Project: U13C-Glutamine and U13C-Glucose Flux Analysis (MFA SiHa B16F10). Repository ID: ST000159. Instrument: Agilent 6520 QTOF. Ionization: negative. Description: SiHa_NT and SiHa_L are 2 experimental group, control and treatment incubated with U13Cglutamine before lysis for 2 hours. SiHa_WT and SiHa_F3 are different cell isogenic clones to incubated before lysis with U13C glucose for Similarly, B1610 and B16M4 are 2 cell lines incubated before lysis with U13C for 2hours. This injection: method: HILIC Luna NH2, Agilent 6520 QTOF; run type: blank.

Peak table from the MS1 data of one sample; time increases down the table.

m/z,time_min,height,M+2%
1041.038,25.71,9.7e2,-
820.735,25.71,8.4e2,-
673.776,25.71,8.2e2,-
334.145,25.71,8.1e2,-
551.816,25.72,1.6e3,-
317.892,25.72,1.5e3,-
319.888,25.72,1.4e3,-
624.819,25.72,1.1e3,-
428.836,25.72,9.4e2,-
196.992,25.72,7.7e2,-
157.124,25.74,1.0e3,-
743.759,25.74,7.4e2,-
276.882,25.76,1.6e3,-
698.771,25.76,9.0e2,-
116.930,25.77,1.7e3,-
598.817,25.77,1.0e3,-
381.901,25.77,8.6e2,-
556.808,25.77,8.4e2,-
273.881,25.79,1.3e3,-
332.887,25.79,1.1e3,-
701.805,25.79,1.0e3,-
307.079,25.79,9.9e2,-
265.004,25.79,9.7e2,-
641.782,25.79,8.7e2,-
314.888,25.81,1.1e3,-
134.972,25.82,1.4e3,-
562.822,25.82,8.7e2,-
631.796,25.82,8.7e2,-
432.263,25.82,7.4e2,-
177.039,25.84,1.4e3,-
614.785,25.84,1.3e3,-
175.957,25.91,8.4e2,-
208.071,25.92,1.1e3,-
193.054,25.92,1.0e3,-
252.923,25.92,1.0e3,-
654.752,25.92,1.0e3,-
805.768,25.92,7.7e2,-
340.896,25.94,1.2e3,-
733.770,25.94,1.1e3,-
314.883,25.96,1.4e3,-
177.037,25.96,1.1e3,-
175.954,25.96,8.2e2,-
538.942,25.96,7.9e2,-
551.817,25.97,1.6e3,-
285.093,25.97,1.0e3,-
293.043,25.97,8.3e2,-
593.781,26.01,1.3e3,-
438.884,26.01,9.2e2,-
428.838,26.01,9.1e2,-
674.790,26.02,1.3e3,-
270.884,26.02,9.9e2,-
598.815,26.02,9.2e2,-
417.873,26.02,8.7e2,-
613.784,26.04,1.5e3,-
544.847,26.04,1.1e3,-
576.822,26.04,9.7e2,-
736.761,26.04,9.2e2,-
210.920,26.06,1.0e3,-
295.886,26.06,9.3e2,-
743.762,26.06,8.1e2,-
296.883,26.06,7.8e2,-
551.818,26.07,1.7e3,-
94.981,26.07,7.4e2,-
392.852,26.09,1.1e3,-
717.759,26.09,1.0e3,-
256.961,26.09,8.0e2,-
459.831,26.11,1.3e3,-
177.040,26.11,1.2e3,-
865.737,26.11,9.3e2,-
664.781,26.11,8.3e2,-
157.122,26.12,8.2e2,-
195.034,26.14,1.2e3,-
733.761,26.14,8.6e2,-
522.844,26.14,8.4e2,-
460.827,26.14,7.6e2,-
320.886,26.16,1.1e3,-
332.882,26.16,1.1e3,-
698.754,26.16,1.0e3,-
632.795,26.16,7.4e2,-
350.861,26.17,1.7e3,-
273.884,26.17,1.5e3,-
698.764,26.17,1.0e3,-
675.797,26.17,8.1e2,-
192.909,26.19,1.1e3,-
733.769,26.19,1.0e3,-
340.983,26.19,7.6e2,-
516.815,26.21,1.6e3,-
672.754,26.21,1.4e3,-
345.014,26.21,7.9e2,-
494.936,26.22,7.4e2,-
314.880,26.24,1.4e3,-
837.747,26.24,1.0e3,-
254.958,26.27,1.3e3,-
812.748,26.27,1.2e3,-
177.038,26.27,1.1e3,-
736.767,26.27,1.1e3,-
444.953,26.27,7.6e2,-
839.745,26.29,9.8e2,-
265.006,26.29,9.3e2,-
285.098,26.31,1.2e3,-
582.812,26.31,9.5e2,-
611.789,26.31,9.4e2,-
355.857,26.31,7.9e2,-
345.012,26.31,7.8e2,-
374.860,26.31,7.7e2,-
786.760,26.32,1.1e3,-
376.854,26.32,8.1e2,-
382.905,26.34,7.6e2,-
192.911,26.36,1.1e3,-
422.860,26.36,8.8e2,-
942.718,26.36,8.4e2,-
576.825,26.36,8.2e2,-
514.947,26.37,1.3e3,-
379.912,26.37,1.2e3,-
381.908,26.37,8.4e2,-
444.955,26.37,7.4e2,-
283.263,26.39,1.7e3,-
674.799,26.39,1.0e3,-
293.046,26.39,8.1e2,-
631.794,26.39,7.7e2,-
254.953,26.41,9.9e2,-
717.758,26.41,7.8e2,-
672.754,26.42,1.3e3,-
699.790,26.44,1.4e3,-
358.879,26.44,1.3e3,-
286.912,26.44,1.1e3,-
261.132,26.44,7.8e2,-
340.895,26.46,1.3e3,-
176.976,26.47,8.5e2,-
837.745,26.47,8.0e2,-
664.773,26.47,7.4e2,-
598.822,26.49,1.1e3,-
778.771,26.49,1.0e3,-
362.898,26.49,9.3e2,-
374.849,26.49,9.0e2,-
193.058,26.49,8.0e2,-
433.293,26.51,9.9e2,-
198.955,26.51,8.6e2,-
581.815,26.52,1.4e3,-
233.044,26.52,1.3e3,-
319.886,26.52,1.2e3,-
674.788,26.52,1.1e3,-
443.868,26.52,7.5e2,-
701.798,26.54,1.0e3,-
157.121,26.56,8.6e2,-
718.760,26.56,8.1e2,-
708.775,26.57,1.5e3,-
193.054,26.57,9.5e2,-
562.829,26.57,7.7e2,-
690.764,26.59,1.2e3,-
648.807,26.59,8.6e2,-
264.007,26.61,1.6e3,-
544.844,26.61,1.2e3,-
176.971,26.61,1.1e3,-
330.997,26.61,9.4e2,-
381.909,26.61,8.3e2,-
624.814,26.61,8.2e2,-
613.786,26.62,1.4e3,-
314.885,26.62,1.3e3,-
374.860,26.62,1.1e3,-
332.887,26.62,8.0e2,-
432.265,26.64,9.5e2,-
198.951,26.64,9.3e2,-
361.192,26.64,8.5e2,-
422.867,26.64,8.5e2,-
434.972,26.66,1.2e3,-
192.909,26.66,1.2e3,-
538.807,26.66,1.0e3,-
604.814,26.66,1.0e3,-
447.276,26.66,8.8e2,-
276.925,26.67,1.2e3,-
390.254,26.67,7.9e2,-
555.819,26.67,7.6e2,-
319.887,26.69,1.6e3,-
478.836,26.69,1.6e3,-
621.818,26.69,1.2e3,-
381.902,26.69,1.1e3,-
320.888,26.69,1.1e3,-
350.112,26.69,9.4e2,-
448.990,26.69,8.0e2,-
254.955,26.69,7.9e2,-
516.811,26.71,1.5e3,-
295.889,26.71,1.4e3,-
597.813,26.71,1.2e3,-
210.924,26.71,1.1e3,-
319.890,26.72,1.3e3,-
417.872,26.72,1.2e3,-
134.973,26.72,1.1e3,-
593.779,26.72,1.0e3,-
598.814,26.72,9.9e2,-
361.188,26.72,9.8e2,-
478.839,26.74,1.8e3,-
459.833,26.74,1.2e3,-
576.822,26.74,8.3e2,-
477.283,26.74,8.1e2,-
551.807,26.76,1.2e3,-
265.005,26.76,9.1e2,-
550.769,26.77,1.7e3,-
622.827,26.77,1.6e3,-
177.042,26.77,1.3e3,-
276.879,26.79,1.6e3,-
334.145,26.79,9.6e2,-
291.101,26.79,9.2e2,-
631.793,26.79,8.1e2,-
505.280,26.81,8.8e2,-
210.928,26.82,1.2e3,-
417.267,26.82,1.0e3,-
192.070,26.84,1.3e3,-
474.280,26.84,1.0e3,-
473.290,26.86,1.5e3,-
235.113,26.86,8.8e2,-
591.346,26.86,8.8e2,-
628.747,26.86,8.7e2,-
508.813,26.87,8.3e2,-
461.287,26.89,1.5e3,-
489.288,26.89,1.1e3,-
390.965,26.89,1.0e3,-
296.887,26.89,1.0e3,-
503.299,26.89,9.1e2,-
373.867,26.89,8.8e2,-
651.357,26.91,1.0e3,-
503.289,26.91,8.2e2,-
685.371,26.92,1.2e3,-
656.356,26.94,9.2e2,-
713.382,26.94,7.7e2,-
590.336,26.96,1.1e3,-
671.356,26.96,9.3e2,-
667.375,26.96,8.4e2,-
592.326,26.97,1.4e3,-
418.248,26.97,1.2e3,-
175.958,26.97,1.1e3,-
637.354,26.97,1.0e3,-
490.301,26.97,8.9e2,-
576.301,26.97,8.7e2,-
652.345,26.97,8.3e2,-
684.348,26.97,8.0e2,-
669.372,26.99,1.2e3,-
651.365,26.99,1.2e3,-
629.342,26.99,1.0e3,-
658.352,26.99,9.5e2,-
418.252,26.99,9.0e2,-
644.350,26.99,8.8e2,-
698.365,26.99,7.9e2,-
195.032,27.01,1.4e3,-
626.341,27.01,1.3e3,-
511.297,27.01,9.1e2,-
633.360,27.01,8.1e2,-
618.346,27.01,7.5e2,-
489.296,27.02,1.4e3,-
608.346,27.02,1.0e3,-
793.402,27.02,1.0e3,-
446.271,27.02,9.8e2,-
703.385,27.02,8.9e2,-
661.362,27.02,8.6e2,-
501.283,27.02,8.5e2,-
725.391,27.02,8.4e2,-
583.313,27.02,8.2e2,-
622.351,27.02,7.5e2,-
304.169,27.04,1.6e3,-
345.014,27.04,1.4e3,-
609.345,27.04,1.3e3,-
493.310,27.04,1.2e3,-
649.355,27.04,1.1e3,-
819.426,27.04,9.1e2,-
350.112,27.04,8.7e2,-
575.317,27.04,8.5e2,-
420.231,27.04,8.5e2,-
603.333,27.04,8.4e2,-
601.329,27.04,8.3e2,-
565.335,27.04,7.9e2,-
702.379,27.04,7.8e2,-
659.359,27.06,1.2e3,-
671.364,27.06,1.1e3,-
682.368,27.06,1.1e3,-
687.374,27.06,9.3e2,-
537.323,27.06,9.1e2,-
765.397,27.06,8.5e2,-
430.249,27.06,8.5e2,-
566.321,27.06,8.0e2,-
639.344,27.06,7.9e2,-
377.190,27.06,7.8e2,-
647.349,27.06,7.6e2,-
686.372,27.06,7.4e2,-
463.278,27.07,1.7e3,-
591.337,27.07,1.4e3,-
171.140,27.07,1.3e3,-
656.352,27.07,1.2e3,-
393.158,27.07,1.2e3,-
466.286,27.07,9.2e2,-
505.292,27.07,9.1e2,-
618.352,27.07,8.9e2,-
758.412,27.07,8.4e2,-
691.371,27.07,8.1e2,-
574.318,27.09,1.1e3,-
683.368,27.09,1.0e3,-
729.387,27.09,9.4e2,-
642.345,27.09,9.0e2,-
674.369,27.09,8.2e2,-
670.362,27.09,8.1e2,-
677.372,27.09,8.0e2,-
639.357,27.09,7.9e2,-
628.328,27.09,7.6e2,-
701.379,27.11,1.6e3,-
489.287,27.11,1.5e3,-
689.362,27.11,1.1e3,-
735.385,27.11,1.1e3,-
611.344,27.11,9.8e2,-
483.297,27.11,9.7e2,-
334.148,27.11,8.5e2,-
817.439,27.11,8.3e2,-
712.388,27.11,7.9e2,-
499.299,27.11,7.5e2,-
477.293,27.12,1.2e3,-
715.381,27.12,1.1e3,-
791.415,27.12,1.1e3,-
633.365,27.12,1.0e3,-
605.320,27.12,1.0e3,-
689.372,27.12,9.9e2,-
391.239,27.12,9.5e2,-
272.182,27.12,8.4e2,-
543.320,27.12,7.9e2,-
761.397,27.12,7.8e2,-
492.313,27.12,7.8e2,-
329.230,27.12,7.7e2,-
617.350,27.14,1.7e3,58
361.191,27.14,1.5e3,-
423.274,27.14,1.4e3,-
644.364,27.14,1.4e3,-
635.369,27.14,1.4e3,-
193.056,27.14,1.3e3,-
675.369,27.14,1.3e3,-
735.372,27.14,1.1e3,-
608.372,27.14,1.1e3,-
363.205,27.14,1.0e3,-
783.429,27.14,1.0e3,-
350.106,27.14,9.9e2,-
509.309,27.14,9.7e2,-
494.302,27.14,9.3e2,-
751.371,27.14,8.9e2,-
711.374,27.14,8.9e2,-
667.366,27.14,8.5e2,-
501.290,27.14,8.3e2,-
502.326,27.14,7.6e2,-
202.056,27.14,7.5e2,-
645.359,27.16,1.6e3,-
657.356,27.16,1.1e3,-
257.925,27.16,1.0e3,-
248.177,27.16,1.0e3,-
631.341,27.16,1.0e3,-
651.365,27.16,9.4e2,-
564.329,27.16,9.1e2,-
610.345,27.16,9.0e2,-
597.359,27.16,9.0e2,-
727.391,27.16,8.9e2,-
757.416,27.16,8.8e2,-
295.891,27.16,8.1e2,-
627.346,27.16,7.7e2,-
427.002,27.17,1.3e3,-
673.370,27.17,1.3e3,-
476.305,27.17,1.3e3,-
635.361,27.17,1.1e3,-
669.365,27.17,8.9e2,-
660.365,27.17,8.3e2,-
716.385,27.17,8.2e2,-
875.446,27.17,8.1e2,-
507.298,27.17,7.6e2,-
784.421,27.17,7.5e2,-
488.284,27.17,7.5e2,-
434.290,27.19,1.7e3,-
261.128,27.19,1.4e3,-
625.357,27.19,1.3e3,-
417.268,27.19,1.2e3,-
618.347,27.19,1.1e3,-
819.421,27.19,9.0e2,-
641.355,27.19,8.8e2,-
655.358,27.19,8.6e2,-
731.382,27.19,7.8e2,-
624.353,27.19,7.6e2,-
491.301,27.21,1.5e3,-
435.284,27.21,1.5e3,-
623.362,27.21,1.1e3,-
533.319,27.21,9.2e2,-
527.316,27.21,9.0e2,-
821.411,27.21,8.9e2,-
280.984,27.21,7.4e2,-
609.354,27.22,1.4e3,-
460.302,27.22,1.3e3,-
408.991,27.22,1.2e3,-
477.288,27.22,1.2e3,-
713.382,27.22,8.0e2,-
594.339,27.22,7.4e2,-
691.383,27.22,7.4e2,-
235.111,27.24,1.6e3,-
347.212,27.24,1.3e3,-
489.292,27.24,1.2e3,-
801.420,27.24,8.8e2,-
551.345,27.24,8.5e2,-
549.305,27.24,8.2e2,-
553.336,27.24,8.0e2,-
519.328,27.26,1.5e3,-
